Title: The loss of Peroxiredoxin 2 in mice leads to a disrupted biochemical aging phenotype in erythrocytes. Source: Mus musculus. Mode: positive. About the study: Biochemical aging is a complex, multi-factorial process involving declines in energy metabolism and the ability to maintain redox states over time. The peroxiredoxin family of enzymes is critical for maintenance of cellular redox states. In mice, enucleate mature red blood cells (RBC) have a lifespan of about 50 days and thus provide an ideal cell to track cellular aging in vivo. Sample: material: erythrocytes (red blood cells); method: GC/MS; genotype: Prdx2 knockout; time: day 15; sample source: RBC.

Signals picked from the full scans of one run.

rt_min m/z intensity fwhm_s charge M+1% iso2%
6.46 98.2 3.2e5 1 - - -
6.46 72.6 3.1e5 2 - - -
6.46 56.1 3.0e5 1 - - -
6.46 146.7 2.7e5 2 - - -
6.46 224.2 2.6e5 1 1 14 -
6.76 73.0 3.7e6 2 1 8 -
6.76 208.1 5.2e5 2 - - -
6.76 295.2 3.9e5 2 - - -
6.76 209.1 3.1e5 2 - - -
6.76 206.6 7.5e5 3 - - -
6.77 206.1 2.8e5 3 - - -
6.78 207.1 2.1e6 3 - - -
6.78 72.2 3.6e5 2 - - -
6.92 73.0 2.8e6 1 1 7 13
6.92 204.2 1.9e6 1 1 21 9
6.92 218.1 1.2e6 1 1 22 12
6.92 147.1 6.9e5 2 - - -
6.92 203.4 2.9e5 1 - - -
6.92 100.1 2.7e5 1 - - -
6.92 256.2 3.5e5 1 1 28 -
6.92 241.1 1.7e6 1 1 22 8
6.92 72.2 2.7e5 2 - - -
7.04 216.2 3.9e5 1 1 19 -
7.04 72.1 3.1e5 2 - - -
7.04 75.1 2.8e5 2 - - -
7.10 96.0 2.6e5 1 - - -
7.10 112.1 5.8e5 1 1 12 -
7.13 86.2 3.2e5 1 - - -
7.42 126.2 1.1e6 1 1 8 -
7.75 72.1 3.8e5 1 - - -
7.76 281.1 3.7e5 1 1 19 10
7.83 90.4 4.6e5 1 - - -
7.84 92.1 3.1e6 1 1 9 2
7.84 91.1 2.9e6 1 - - -
7.84 190.2 9.4e5 1 1 22 8
7.84 57.1 5.4e5 1 - - -
7.84 133.2 3.5e5 1 - - -
7.84 105.1 3.3e5 1 - - -
7.84 77.1 3.3e5 1 - - -
7.84 65.0 3.1e5 1 - - -
7.84 73.0 2.6e6 1 1 8 -
7.84 281.1 1.2e6 1 1 30 20
7.84 147.1 1.0e6 1 - - -
7.84 207.1 6.0e5 3 1 24 15
7.93 146.9 2.7e5 3 - - -
8.08 196.2 6.6e6 1 1 16 4
8.08 73.0 3.2e6 1 1 10 8
8.08 195.2 6.7e5 1 - - -
8.08 77.1 4.2e5 2 - - -
8.08 270.2 3.6e5 1 - - -
8.08 194.3 3.2e5 1 - - -
8.13 232.1 5.5e5 1 1 23 9
8.16 156.1 2.8e6 1 1 16 5
8.16 73.0 2.3e6 1 1 9 14
8.16 147.1 8.1e5 2 - - -
8.16 230.2 3.6e5 1 1 23 -
8.16 155.2 4.0e5 2 - - -
8.40 73.1 5.6e5 2 - - -
8.80 142.2 6.4e5 1 - - -
8.80 70.1 3.5e5 1 1 12 -
8.83 246.2 5.6e5 1 - - -
8.83 147.1 4.5e5 8 - - -
8.83 75.0 2.7e5 3 - - -
8.84 73.0 9.9e5 2 - - -
8.85 147.2 3.3e5 3 - - -
9.30 92.1 2.8e6 1 1 10 1
9.30 91.1 2.0e6 1 - - -
9.30 218.2 6.5e5 1 1 18 -
9.36 277.2 3.1e6 1 1 23 6
9.36 221.2 5.4e5 1 1 26 10
9.36 147.2 3.4e5 2 - - -
9.36 73.0 4.0e6 1 1 8 11
9.36 292.3 1.4e6 1 1 26 8
9.36 57.1 6.6e5 1 1 11 10
9.36 72.5 4.5e5 2 - - -
9.37 72.0 2.6e5 2 - - -
9.57 73.0 4.7e6 1 1 8 12
9.57 147.1 2.4e6 1 1 16 7
9.57 227.2 1.9e6 1 - - -
9.57 203.2 1.5e6 1 1 15 10
9.57 317.2 6.1e5 1 1 32 26
9.57 228.2 6.0e5 1 - - -
9.57 126.1 4.0e5 1 - - -
9.57 156.2 3.9e5 2 - - -
9.57 216.2 3.6e5 1 - - -
9.57 71.9 2.6e5 1 - - -
9.58 226.4 4.1e5 1 - - -
9.58 128.3 2.7e5 2 - - -
9.72 130.2 3.4e5 1 - - -
9.73 73.0 6.2e6 1 - - -
9.73 75.0 4.2e6 1 1 6 3
9.73 117.0 4.2e6 1 1 13 4
9.73 271.3 4.1e6 1 1 19 6
9.73 129.1 1.8e6 1 - - -
9.73 132.1 1.3e6 1 - - -
9.73 55.1 1.2e6 1 - - -
9.73 74.1 9.5e5 1 - - -
9.73 145.1 8.8e5 1 - - -
9.73 131.1 8.6e5 1 - - -
9.73 72.2 6.6e5 1 - - -
9.73 270.4 5.5e5 1 - - -
9.73 116.0 5.2e5 1 - - -
9.73 57.1 4.4e5 1 - - -
9.73 69.1 4.3e5 1 - - -
9.73 133.1 2.7e5 1 - - -
9.73 269.6 2.9e5 1 - - -
9.75 299.1 3.6e5 1 1 26 16
9.75 357.1 2.9e5 1 1 30 23
9.84 253.1 1.1e6 1 1 17 11
9.84 330.9 3.0e5 1 1 32 15
9.85 73.1 1.1e6 1 1 11 -
9.85 156.1 6.0e5 2 - - -
9.85 155.1 4.2e5 2 - - -
9.86 147.1 4.6e5 6 - - -
9.86 75.0 3.6e5 2 - - -
9.97 146.8 2.7e5 1 - - -
10.04 72.0 7.9e5 1 - - -
10.04 300.2 7.7e5 1 1 33 -
10.04 146.2 5.9e5 1 - - -
10.04 216.5 5.5e5 1 - - -
10.04 302.1 3.7e5 1 1 25 -
10.04 224.3 2.9e5 1 - - -
10.04 73.0 1.6e7 1 1 8 8
10.04 218.1 1.5e7 1 1 20 9
10.04 226.1 6.0e6 1 1 23 -
10.04 147.1 2.8e6 1 1 16 7
10.04 228.1 2.0e6 1 1 18 6
10.04 100.1 1.9e6 1 - - -
10.04 217.1 1.8e6 1 - - -
10.04 225.3 6.8e5 1 - - -
10.04 125.0 6.4e5 1 1 10 -
10.04 59.1 4.2e5 1 - - -
10.04 130.1 4.0e5 1 - - -
10.04 133.1 3.7e5 1 - - -
10.04 101.1 3.5e5 1 - - -
10.04 103.1 3.4e5 1 1 11 16
10.04 132.1 3.0e5 1 - - -
10.04 131.1 2.9e5 1 - - -
10.04 127.0 2.8e5 1 1 13 24
10.04 211.1 2.7e5 1 - - -
10.04 117.1 2.7e5 1 - - -
10.04 215.6 2.6e5 1 - - -
10.12 73.0 6.1e5 2 - - -
10.13 142.2 3.5e5 1 - - -
10.34 73.1 4.6e5 1 - - -
10.42 326.9 2.7e5 1 1 28 16
10.52 73.0 1.4e6 1 1 10 -
10.61 246.4 4.2e5 2 - - -
10.61 57.2 3.4e5 1 - - -
10.61 105.2 3.1e5 1 - - -
10.61 133.1 2.8e5 1 - - -
10.61 92.1 3.4e6 1 1 8 2
10.61 91.1 2.7e6 1 - - -
10.61 246.2 5.1e5 1 1 28 -
10.74 317.2 8.1e5 1 1 34 16
10.74 73.1 2.2e6 1 1 9 9
10.74 174.1 1.5e6 1 1 21 12
10.74 156.1 8.0e5 1 1 14 5
10.74 317.3 7.1e5 2 - - -
10.74 147.1 5.3e5 2 1 16 16
10.74 230.2 5.3e5 1 1 9 -
10.74 128.1 3.9e5 1 - - -
10.75 72.3 5.4e5 1 - - -
11.07 147.1 2.7e5 11 - - -
11.17 147.1 2.6e5 4 - - -
11.36 313.0 4.6e5 1 - - -
11.37 73.0 1.5e6 1 - - -
11.37 75.0 1.0e6 1 1 8 -
11.37 117.1 8.5e5 1 - - -
11.37 313.4 7.1e5 1 1 29 10
11.37 129.1 5.1e5 1 - - -
11.37 131.9 3.9e5 1 - - -
11.37 145.1 3.3e5 1 - - -
11.38 72.6 3.3e5 2 - - -
11.55 147.1 5.3e5 2 1 17 7
11.55 305.3 4.1e5 1 1 33 18
11.55 217.2 4.1e5 1 - - -
11.55 73.0 8.6e5 1 1 9 -
11.55 191.1 2.6e5 1 1 15 28
11.63 92.1 4.4e6 1 1 8 1
11.63 91.1 2.9e6 1 - - -
11.63 274.3 8.5e5 1 - - -
11.63 133.1 4.7e5 1 - - -
11.63 57.2 4.6e5 1 1 7 -
11.63 55.1 4.3e5 1 - - -
11.63 105.1 3.5e5 1 - - -
11.63 71.0 2.7e5 1 - - -
12.02 73.1 9.9e5 1 1 10 -
12.02 147.1 3.9e5 2 - - -
12.07 75.1 4.1e5 2 1 10 -
12.07 117.0 3.0e5 1 - - -
12.16 73.0 1.3e6 1 1 12 -
12.16 117.1 8.0e5 1 1 8 4
12.16 341.3 6.4e5 1 1 23 11
12.16 129.1 5.1e5 1 1 15 22
12.16 132.1 3.3e5 1 - - -
12.16 72.4 3.2e5 1 - - -
12.16 55.0 3.0e5 1 - - -
12.16 145.2 2.6e5 1 - - -
12.16 75.1 5.7e5 1 - - -
